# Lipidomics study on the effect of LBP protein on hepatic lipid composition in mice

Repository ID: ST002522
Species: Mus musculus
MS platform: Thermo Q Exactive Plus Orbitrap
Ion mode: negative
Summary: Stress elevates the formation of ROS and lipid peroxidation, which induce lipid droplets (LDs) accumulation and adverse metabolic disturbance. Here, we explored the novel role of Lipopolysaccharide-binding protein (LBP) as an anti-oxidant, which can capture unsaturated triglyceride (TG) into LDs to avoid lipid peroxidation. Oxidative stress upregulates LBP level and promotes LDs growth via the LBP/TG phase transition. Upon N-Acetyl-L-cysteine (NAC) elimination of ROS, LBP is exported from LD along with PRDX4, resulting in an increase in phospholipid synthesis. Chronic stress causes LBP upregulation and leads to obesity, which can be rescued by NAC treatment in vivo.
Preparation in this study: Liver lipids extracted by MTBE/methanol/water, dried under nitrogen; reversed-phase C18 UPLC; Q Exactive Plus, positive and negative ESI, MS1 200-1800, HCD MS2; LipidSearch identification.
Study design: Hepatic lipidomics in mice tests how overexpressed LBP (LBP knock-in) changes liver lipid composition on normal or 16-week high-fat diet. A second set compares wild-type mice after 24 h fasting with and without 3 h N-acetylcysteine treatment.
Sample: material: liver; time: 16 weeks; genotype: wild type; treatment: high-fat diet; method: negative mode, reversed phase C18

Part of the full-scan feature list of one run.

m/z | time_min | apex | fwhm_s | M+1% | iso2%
481.873 | 16.94 | 3.9e4 | 10 | - | -
604.868 | 16.94 | 3.8e4 | 10 | - | -
458.317 | 16.94 | 3.8e4 | 23 | - | -
537.094 | 16.96 | 4.7e4 | 10 | - | -
578.866 | 16.99 | 1.2e5 | 12 | - | -
298.853 | 16.99 | 7.9e4 | 10 | - | -
568.837 | 16.99 | 5.9e4 | 10 | - | -
582.877 | 16.99 | 5.4e4 | 11 | - | -
520.833 | 16.99 | 5.0e4 | 10 | - | -
502.846 | 16.99 | 4.7e4 | 11 | - | -
330.865 | 16.99 | 4.6e4 | 11 | - | -
388.823 | 16.99 | 4.6e4 | 15 | - | -
636.824 | 16.99 | 4.5e4 | 10 | - | -
469.910 | 16.99 | 4.3e4 | 10 | - | -
249.148 | 17.01 | 4.4e4 | 94 | - | -
296.229 | 17.01 | 3.9e4 | 134 | - | -
215.028 | 17.03 | 4.9e4 | 39 | - | -
299.221 | 17.03 | 4.9e4 | 133 | - | -
268.005 | 17.03 | 4.5e4 | 99 | - | -
292.043 | 17.03 | 4.0e4 | 118 | - | -
381.956 | 17.03 | 4.0e4 | 42 | - | -
214.998 | 17.05 | 1.6e5 | 41 | - | -
294.177 | 17.05 | 1.2e5 | 15 | - | -
214.992 | 17.05 | 5.9e4 | 71 | - | -
309.169 | 17.05 | 5.7e4 | 112 | - | -
243.195 | 17.05 | 5.5e4 | 61 | - | -
215.068 | 17.05 | 4.4e4 | 9 | - | -
243.086 | 17.05 | 4.1e4 | 230 | - | -
209.925 | 17.05 | 4.1e4 | 52 | - | -
239.901 | 17.08 | 2.2e5 | 74 | - | -
361.161 | 17.08 | 1.9e5 | 7 | - | -
229.872 | 17.08 | 1.7e5 | 96 | - | -
285.906 | 17.08 | 8.8e4 | 19 | - | -
299.958 | 17.08 | 7.7e4 | 33 | - | -
275.878 | 17.08 | 6.0e4 | 33 | - | -
336.939 | 17.08 | 5.5e4 | 5 | - | -
262.136 | 17.08 | 4.3e4 | 149 | - | -
362.734 | 17.10 | 9.7e4 | 8 | - | -
221.153 | 17.10 | 7.8e4 | 46 | - | -
429.148 | 17.10 | 5.4e4 | 42 | - | -
236.928 | 17.10 | 4.8e4 | 16 | - | -
217.997 | 17.10 | 4.3e4 | 194 | - | -
223.096 | 17.10 | 3.8e4 | 20 | - | -
231.003 | 17.12 | 5.8e4 | 97 | - | -
284.193 | 17.12 | 4.7e4 | 35 | - | -
205.986 | 17.12 | 3.9e4 | 24 | - | -
520.907 | 17.14 | 2.0e5 | 39 | - | -
588.894 | 17.14 | 1.1e5 | 31 | - | -
514.890 | 17.14 | 9.1e4 | 33 | - | -
588.821 | 17.14 | 4.6e4 | 15 | - | -
520.833 | 17.14 | 4.6e4 | 34 | - | -
440.887 | 17.14 | 4.0e4 | 38 | - | -
413.886 | 17.14 | 3.8e4 | 48 | - | -
442.891 | 17.17 | 2.0e5 | 50 | - | -
315.831 | 17.17 | 7.0e4 | 15 | - | -
656.881 | 17.17 | 6.0e4 | 12 | - | -
582.877 | 17.17 | 5.5e4 | 34 | - | -
568.837 | 17.17 | 5.5e4 | 43 | - | -
598.851 | 17.17 | 4.7e4 | 18 | - | -
511.849 | 17.17 | 4.4e4 | 39 | - | -
459.078 | 17.17 | 3.8e4 | 8 | - | -
374.904 | 17.19 | 2.0e5 | 56 | - | -
432.862 | 17.19 | 8.4e4 | 62 | - | -
452.846 | 17.19 | 4.9e4 | 39 | - | -
469.910 | 17.19 | 4.4e4 | 42 | - | -
877.658 | 17.21 | 1.7e5 | 29 | 62 | 26
510.878 | 17.21 | 1.5e5 | 50 | - | -
366.872 | 17.21 | 6.2e4 | 84 | - | -
571.866 | 17.21 | 4.0e4 | 42 | - | -
536.880 | 17.24 | 4.6e4 | 43 | - | -
434.859 | 17.26 | 5.5e4 | 11 | - | -
375.711 | 17.28 | 1.9e5 | 41 | - | -
377.708 | 17.28 | 9.9e4 | 60 | - | -
512.875 | 17.30 | 5.5e4 | 52 | - | -
216.005 | 17.32 | 1.7e5 | 22 | - | -
225.958 | 17.32 | 7.8e4 | 61 | - | -
231.869 | 17.32 | 6.0e4 | 98 | - | -
283.776 | 17.35 | 4.7e4 | 94 | - | -
270.799 | 17.35 | 4.0e4 | 12 | - | -
214.988 | 17.39 | 4.0e4 | 27 | - | -
1002.614 | 17.46 | 4.8e4 | 9 | - | -
459.881 | 17.48 | 5.0e4 | 18 | - | -
1001.611 | 17.51 | 4.6e4 | 12 | - | -
449.852 | 17.51 | 3.8e4 | 19 | - | -
919.705 | 17.53 | 1.2e5 | 42 | 84 | 52
207.064 | 17.53 | 7.5e4 | 239 | - | -
214.950 | 17.53 | 6.3e4 | 76 | - | -
228.901 | 17.53 | 5.8e4 | 122 | - | -
265.849 | 17.55 | 6.5e4 | 105 | - | -
223.976 | 17.57 | 6.6e4 | 204 | - | -
379.707 | 17.57 | 6.3e4 | 50 | - | -
216.005 | 17.59 | 1.5e5 | 20 | - | -
215.024 | 17.59 | 6.5e4 | 86 | - | -
391.894 | 17.64 | 5.1e4 | 27 | - | -
320.836 | 17.64 | 4.3e4 | 49 | - | -
579.238 | 17.66 | 4.2e4 | 107 | - | -
456.810 | 17.69 | 4.0e4 | 77 | - | -
1090.301 | 17.71 | 4.8e4 | 8 | - | -
987.785 | 17.73 | 4.4e4 | 49 | - | -
827.386 | 17.75 | 5.4e4 | 65 | - | -
384.894 | 17.75 | 4.3e4 | 42 | - | -
282.250 | 17.75 | 3.9e4 | 155 | - | -
453.938 | 17.78 | 4.3e4 | 106 | - | -
323.907 | 17.80 | 5.1e4 | 95 | - | -
214.992 | 17.82 | 5.6e4 | 7 | - | -
564.142 | 17.82 | 4.2e4 | 37 | - | -
459.078 | 17.84 | 4.1e4 | 75 | - | -
513.376 | 17.87 | 4.2e4 | 131 | - | -
215.024 | 17.89 | 5.2e4 | 16 | - | -
1092.298 | 17.89 | 4.1e4 | 107 | - | -
735.451 | 17.91 | 4.4e4 | 96 | - | -
292.043 | 17.91 | 3.8e4 | 50 | - | -
317.829 | 17.93 | 7.0e4 | 90 | - | -
264.765 | 17.96 | 2.6e5 | 98 | - | -
253.808 | 17.96 | 7.6e4 | 29 | - | -
562.146 | 17.96 | 5.2e4 | 79 | - | -
223.837 | 17.96 | 4.5e4 | 132 | - | -
287.112 | 17.96 | 4.1e4 | 43 | - | -
257.210 | 17.98 | 4.4e4 | 396 | - | -
266.762 | 18.02 | 8.5e4 | 189 | - | -
587.236 | 18.02 | 4.3e4 | 91 | - | -
214.992 | 18.05 | 5.5e4 | 18 | - | -
433.834 | 18.05 | 4.5e4 | 16 | - | -
248.055 | 18.05 | 4.1e4 | 110 | - | -
552.117 | 18.07 | 8.0e4 | 95 | - | -
495.300 | 18.07 | 5.6e4 | 47 | - | -
225.148 | 18.09 | 3.9e4 | 181 | - | -
554.114 | 18.14 | 7.7e4 | 90 | - | -
267.846 | 18.14 | 4.9e4 | 113 | - | -
215.027 | 18.14 | 4.6e4 | 6 | - | -
260.770 | 18.18 | 3.1e5 | 193 | - | -
358.698 | 18.18 | 1.1e5 | 53 | - | -
317.158 | 18.18 | 3.9e4 | 41 | - | -
254.773 | 18.21 | 1.6e5 | 117 | - | -
346.708 | 18.21 | 4.0e4 | 46 | - | -
496.751 | 18.23 | 4.1e4 | 85 | - | -
295.189 | 18.23 | 3.9e4 | 141 | - | -
236.927 | 18.25 | 5.7e4 | 121 | - | -
269.840 | 18.25 | 4.5e4 | 30 | - | -
1101.870 | 18.25 | 4.2e4 | 57 | - | -
209.116 | 18.25 | 3.9e4 | 125 | - | -
219.843 | 18.30 | 2.7e5 | 155 | - | -
215.024 | 18.30 | 6.6e4 | 169 | - | -
325.236 | 18.30 | 3.8e4 | 16 | - | -
1094.296 | 18.32 | 4.3e4 | 47 | - | -
214.989 | 18.32 | 4.1e4 | 11 | - | -
204.939 | 18.34 | 1.4e5 | 216 | - | -
325.182 | 18.34 | 5.3e4 | 127 | - | -
242.820 | 18.34 | 5.2e4 | 107 | - | -
267.150 | 18.34 | 4.5e4 | 94 | - | -
293.210 | 18.36 | 4.2e4 | 296 | - | -
324.108 | 18.36 | 3.8e4 | 42 | - | -
221.841 | 18.39 | 2.0e5 | 128 | - | -
251.981 | 18.39 | 4.0e4 | 42 | - | -
214.992 | 18.41 | 4.7e4 | 14 | - | -
408.887 | 18.41 | 4.6e4 | 56 | - | -
255.820 | 18.43 | 2.4e5 | 99 | - | -
344.711 | 18.43 | 1.3e5 | 101 | - | -
308.906 | 18.43 | 4.3e4 | 131 | - | -
254.815 | 18.43 | 4.2e4 | 59 | - | -
427.860 | 18.43 | 4.2e4 | 41 | - | -
203.939 | 18.46 | 5.6e4 | 96 | - | -
438.815 | 18.46 | 4.8e4 | 26 | - | -
259.814 | 18.48 | 9.8e4 | 79 | - | -
278.827 | 18.48 | 5.3e4 | 163 | - | -
349.752 | 18.55 | 5.9e4 | 45 | - | -
485.814 | 18.55 | 5.0e4 | 144 | - | -
536.244 | 18.55 | 4.9e4 | 110 | - | -
214.988 | 18.55 | 4.8e4 | 22 | - | -
378.273 | 18.55 | 4.7e4 | 219 | - | -
272.094 | 18.55 | 4.1e4 | 63 | - | -
252.776 | 18.59 | 2.6e5 | 138 | - | -
584.042 | 18.59 | 2.1e5 | 68 | - | -
383.674 | 18.59 | 9.3e4 | 11 | - | -
213.013 | 18.59 | 8.9e4 | 14 | - | -
460.327 | 18.59 | 8.2e4 | 121 | - | -
201.939 | 18.59 | 8.1e4 | 257 | - | -
517.109 | 18.59 | 6.3e4 | 74 | - | -
587.042 | 18.59 | 5.1e4 | 9 | - | -
677.973 | 18.59 | 4.6e4 | 16 | - | -
402.686 | 18.59 | 4.4e4 | 8 | - | -
391.869 | 18.59 | 4.0e4 | 15 | - | -
327.252 | 18.59 | 3.9e4 | 22 | - | -
347.755 | 18.62 | 8.0e4 | 75 | - | -
416.072 | 18.64 | 4.0e4 | 97 | - | -
472.998 | 18.64 | 4.0e4 | 72 | - | -
513.166 | 18.66 | 5.5e4 | 135 | - | -
287.745 | 18.68 | 3.6e5 | 56 | - | -
257.817 | 18.68 | 2.5e5 | 99 | - | -
493.108 | 18.68 | 1.6e5 | 95 | - | -
291.739 | 18.68 | 1.1e5 | 22 | - | -
348.876 | 18.68 | 7.8e4 | 54 | - | -
389.841 | 18.68 | 4.9e4 | 128 | - | -
281.210 | 18.68 | 4.1e4 | 149 | - | -
564.144 | 18.68 | 4.0e4 | 82 | - | -
805.619 | 18.68 | 3.9e4 | 38 | - | -
354.912 | 18.71 | 8.9e4 | 129 | - | -
299.873 | 18.71 | 5.4e4 | 29 | - | -
287.112 | 18.71 | 4.0e4 | 15 | - | -
200.938 | 18.73 | 4.8e4 | 124 | - | -
